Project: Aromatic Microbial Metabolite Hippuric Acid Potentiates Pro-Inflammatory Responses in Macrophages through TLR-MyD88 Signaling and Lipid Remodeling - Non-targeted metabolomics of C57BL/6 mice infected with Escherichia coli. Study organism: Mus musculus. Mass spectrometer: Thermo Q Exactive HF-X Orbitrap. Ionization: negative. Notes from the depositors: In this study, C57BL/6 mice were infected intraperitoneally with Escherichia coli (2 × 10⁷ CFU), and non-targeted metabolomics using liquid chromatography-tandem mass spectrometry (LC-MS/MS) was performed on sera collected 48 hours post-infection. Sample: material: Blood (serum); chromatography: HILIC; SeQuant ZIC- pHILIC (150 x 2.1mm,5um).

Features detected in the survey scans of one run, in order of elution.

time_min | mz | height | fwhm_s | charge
4.84 | 93.0013 | 1.1e6 | 7 | -
4.84 | 172.9578 | 1.1e6 | 7 | -
4.84 | 124.9913 | 1.3e5 | 35 | -
4.86 | 129.0920 | 3.3e6 | 14 | -
4.86 | 171.1390 | 2.8e6 | 11 | -
4.86 | 163.1128 | 1.0e6 | 52 | -
4.86 | 79.9573 | 1.1e5 | 15 | -
4.88 | 199.1703 | 1.2e6 | 29 | -
4.88 | 115.0400 | 1.0e6 | 29 | -
4.88 | 76.9700 | 9.0e5 | 6 | -
4.88 | 411.0569 | 1.3e5 | 18 | -
4.90 | 112.9856 | 3.3e6 | 11 | -
4.90 | 166.9936 | 8.8e5 | 8 | -
4.97 | 73.0295 | 3.7e6 | 18 | 1
4.99 | 95.9801 | 8.7e5 | 12 | -
4.99 | 134.0490 | 7.4e5 | 15 | -
5.01 | 75.0087 | 4.1e6 | 18 | -
5.03 | 184.0710 | 1.8e6 | 9 | -
5.03 | 172.9578 | 1.1e6 | 14 | -
5.05 | 135.0662 | 2.2e6 | 6 | -
5.07 | 75.0087 | 4.3e6 | 14 | -
5.08 | 121.0294 | 5.4e6 | 3 | -
5.08 | 73.0295 | 3.4e6 | 8 | -
5.08 | 163.1128 | 1.1e6 | 8 | -
5.08 | 76.9700 | 8.1e5 | 5 | -
5.08 | 79.9572 | 9.9e4 | 8 | -
5.10 | 129.0920 | 3.3e6 | 12 | -
5.10 | 170.9968 | 8.9e5 | 6 | -
5.12 | 87.0451 | 5.1e6 | 9 | -
5.12 | 89.0244 | 1.6e6 | 12 | -
5.12 | 93.0013 | 1.0e6 | 19 | -
5.12 | 166.9936 | 9.3e5 | 11 | -
5.12 | 154.0873 | 5.9e5 | 146 | -
5.12 | 94.9791 | 1.8e5 | 9 | -
5.22 | 73.0295 | 3.6e6 | 11 | -
5.22 | 85.0295 | 9.7e5 | 5 | -
5.22 | 166.0513 | 2.2e5 | 15 | -
5.24 | 76.9700 | 9.2e5 | 20 | -
5.24 | 79.9573 | 1.1e5 | 8 | -
5.27 | 237.1245 | 3.6e6 | 49 | -
5.27 | 171.1390 | 2.7e6 | 18 | -
5.27 | 163.1128 | 1.1e6 | 28 | -
5.27 | 170.9968 | 8.0e5 | 11 | -
5.29 | 199.1703 | 1.2e6 | 29 | -
5.29 | 115.0400 | 9.9e5 | 144 | -
5.29 | 134.0490 | 7.1e5 | 11 | -
5.31 | 102.0559 | 7.0e5 | 12 | -
5.31 | 166.0509 | 1.6e5 | 18 | -
5.33 | 89.0244 | 1.6e6 | 32 | -
5.33 | 169.0982 | 9.5e5 | 15 | -
5.35 | 210.0440 | 1.3e5 | 9 | -
5.35 | 143.1058 | 1.0e5 | 10 | -
5.37 | 87.0451 | 5.3e6 | 8 | -
5.37 | 170.9968 | 9.2e5 | 9 | -
5.37 | 96.9847 | 1.5e5 | 188 | -
5.39 | 85.0295 | 1.1e6 | 29 | -
5.39 | 102.0560 | 6.7e5 | 15 | -
5.39 | 147.0298 | 9.5e4 | 36 | -
5.41 | 171.1390 | 2.6e6 | 14 | -
5.42 | 255.2330 | 3.2e6 | 57 | -
5.42 | 134.0490 | 4.6e5 | 10 | -
5.44 | 87.0451 | 5.2e6 | 7 | -
5.44 | 95.9801 | 8.8e5 | 10 | -
5.46 | 73.0295 | 3.5e6 | 28 | -
5.48 | 173.0955 | 8.2e5 | 24 | -
5.52 | 348.0642 | 4.8e5 | 25 | -
5.52 | 156.0753 | 2.4e5 | 20 | -
5.54 | 170.9969 | 8.7e5 | 5 | -
5.54 | 385.1869 | 1.0e5 | 26 | -
5.56 | 94.9787 | 1.4e5 | 7 | -
5.59 | 178.9032 | 1.2e5 | 226 | -
5.61 | 166.9936 | 9.1e5 | 15 | 1
5.61 | 210.0441 | 1.5e5 | 36 | -
5.61 | 194.0492 | 1.1e5 | 31 | -
5.63 | 87.0451 | 5.1e6 | 10 | -
5.63 | 235.0823 | 1.6e5 | 49 | -
5.65 | 170.9968 | 1.0e6 | 9 | 1
5.65 | 95.9801 | 9.1e5 | 11 | -
5.65 | 147.0297 | 1.1e5 | 8 | -
5.67 | 129.0920 | 3.1e6 | 10 | -
5.67 | 171.1390 | 2.6e6 | 12 | -
5.69 | 102.0560 | 7.2e5 | 14 | -
5.69 | 78.9188 | 4.1e5 | 6 | -
5.69 | 105.9359 | 9.9e4 | 101 | -
5.71 | 138.0196 | 5.4e6 | 6 | -
5.73 | 87.0451 | 5.0e6 | 6 | -
5.78 | 87.0451 | 4.8e6 | 6 | -
5.80 | 121.0294 | 5.0e6 | 16 | -
5.80 | 129.0920 | 3.1e6 | 9 | -
5.80 | 166.9936 | 8.9e5 | 24 | -
5.82 | 174.0989 | 2.6e6 | 8 | -
5.82 | 80.9168 | 1.6e6 | 8 | -
5.82 | 84.0091 | 1.5e6 | 42 | -
5.82 | 147.0297 | 1.1e5 | 7 | -
5.84 | 93.0013 | 1.0e6 | 16 | -
5.86 | 87.0451 | 4.5e6 | 6 | -
5.86 | 95.9801 | 8.8e5 | 6 | -
5.90 | 170.9969 | 9.5e5 | 19 | -
5.90 | 147.0298 | 1.2e5 | 8 | -
5.92 | 112.9856 | 2.2e6 | 19 | -
5.92 | 75.0087 | 1.9e6 | 12 | -
5.92 | 220.9363 | 9.8e4 | 101 | -
5.95 | 292.0049 | 1.4e5 | 23 | -
5.97 | 255.8816 | 1.8e5 | 36 | -
5.97 | 379.0566 | 1.3e5 | 50 | -
5.99 | 93.0013 | 9.8e5 | 11 | -
5.99 | 142.9171 | 7.3e5 | 29 | -
6.01 | 80.9168 | 2.5e6 | 16 | -
6.01 | 140.9192 | 7.2e5 | 16 | -
6.03 | 134.0490 | 1.3e5 | 9 | -
6.07 | 290.0068 | 1.3e5 | 27 | -
6.09 | 78.9189 | 2.2e6 | 33 | -
6.09 | 75.0087 | 1.8e6 | 51 | -
6.09 | 76.9700 | 8.6e5 | 16 | -
6.09 | 136.1010 | 2.8e5 | 34 | -
6.10 | 102.0560 | 7.7e5 | 19 | -
6.10 | 330.8615 | 4.8e5 | 36 | 1
6.10 | 144.9753 | 1.8e5 | 223 | -
6.10 | 253.8837 | 1.8e5 | 34 | -
6.10 | 79.9573 | 1.0e5 | 20 | -
6.12 | 254.8821 | 2.0e6 | 35 | -
6.12 | 252.8842 | 1.9e6 | 35 | -
6.12 | 256.8789 | 1.4e5 | 31 | -
6.14 | 85.0295 | 7.1e5 | 18 | -
6.14 | 377.1423 | 3.0e5 | 186 | 1
6.14 | 169.8495 | 1.8e5 | 37 | -
6.14 | 167.8515 | 1.3e5 | 35 | -
6.16 | 199.0377 | 3.2e6 | 22 | -
6.16 | 112.9855 | 1.9e6 | 17 | -
6.16 | 169.0982 | 1.2e6 | 48 | -
6.16 | 95.9801 | 8.4e5 | 7 | -
6.20 | 115.0764 | 5.2e6 | 6 | -
6.20 | 167.0537 | 1.3e5 | 79 | -
6.24 | 129.0921 | 3.1e6 | 26 | -
6.24 | 163.1128 | 6.9e5 | 44 | -
6.24 | 470.0090 | 2.3e5 | 87 | -
6.26 | 121.0294 | 5.0e6 | 23 | -
6.26 | 87.0451 | 4.5e6 | 9 | -
6.26 | 84.0091 | 1.5e6 | 22 | -
6.26 | 93.0013 | 1.0e6 | 72 | -
6.26 | 199.1703 | 9.1e5 | 22 | -
6.26 | 235.9536 | 2.4e5 | 101 | -
6.26 | 366.0351 | 1.1e5 | 35 | -
6.31 | 87.0451 | 4.4e6 | 3 | -
6.31 | 79.9573 | 1.0e5 | 14 | -
6.33 | 73.0294 | 3.0e6 | 8 | -
6.33 | 172.9578 | 2.8e6 | 27 | -
6.33 | 250.0367 | 1.7e5 | 217 | -
6.33 | 355.0980 | 1.4e5 | 66 | -
6.33 | 392.0318 | 1.2e5 | 109 | -
6.35 | 76.9700 | 9.7e5 | 6 | -
6.35 | 166.9935 | 8.6e5 | 10 | -
6.35 | 411.0898 | 2.1e5 | 52 | -
6.35 | 298.9135 | 1.8e5 | 103 | -
6.35 | 252.9242 | 1.3e5 | 37 | -
6.35 | 174.9546 | 1.3e5 | 22 | -
6.35 | 308.0575 | 9.6e4 | 29 | -
6.37 | 173.9573 | 2.5e5 | 25 | -
6.37 | 414.8758 | 2.3e5 | 27 | 1
6.37 | 343.0634 | 2.1e5 | 25 | -
6.39 | 170.9968 | 1.1e6 | 17 | -
6.39 | 154.9473 | 4.8e5 | 25 | -
6.39 | 311.0697 | 3.7e5 | 19 | -
6.39 | 474.8426 | 2.8e5 | 22 | 1
6.39 | 206.0468 | 2.3e5 | 160 | -
6.39 | 194.9397 | 1.3e5 | 34 | -
6.41 | 102.0559 | 7.3e5 | 14 | -
6.41 | 358.8804 | 1.1e5 | 60 | -
6.43 | 147.0298 | 1.9e5 | 33 | -
6.43 | 196.0643 | 1.2e5 | 7 | -
6.44 | 96.9696 | 2.5e6 | 6 | -
6.44 | 89.0244 | 1.3e6 | 9 | -
6.44 | 272.8832 | 2.7e5 | 72 | -
6.46 | 87.0451 | 4.3e6 | 14 | -
6.46 | 171.1390 | 2.1e6 | 15 | -
6.46 | 255.2329 | 2.0e6 | 55 | -
6.46 | 112.9855 | 1.6e6 | 34 | -
6.46 | 95.9801 | 1.0e6 | 28 | -
6.46 | 396.8650 | 3.6e5 | 27 | -
6.46 | 195.9058 | 1.5e5 | 52 | -
6.48 | 152.0352 | 7.3e5 | 86 | -
6.48 | 123.9019 | 2.5e5 | 22 | -
6.48 | 125.9001 | 1.1e5 | 17 | -
6.48 | 166.0585 | 1.0e5 | 20 | -
6.50 | 199.1702 | 8.8e5 | 24 | -
6.52 | 121.0294 | 4.6e6 | 9 | -
6.52 | 199.0376 | 2.9e6 | 9 | -
6.52 | 210.9316 | 2.7e6 | 6 | -
6.52 | 76.9700 | 1.0e6 | 10 | -
6.52 | 78.9188 | 4.4e5 | 25 | -
6.54 | 194.9058 | 9.4e5 | 134 | -
6.56 | 98.9668 | 3.8e6 | 6 | -
6.56 | 224.0129 | 1.9e5 | 15 | -
6.56 | 93.0354 | 1.1e5 | 8 | -
6.60 | 143.1076 | 5.3e6 | 23 | -
6.60 | 394.8570 | 1.1e5 | 17 | 1
6.61 | 219.1754 | 4.0e6 | 45 | -
6.61 | 129.0920 | 2.9e6 | 15 | -
6.61 | 92.9279 | 6.7e5 | 6 | -
6.61 | 137.9865 | 5.0e5 | 55 | -
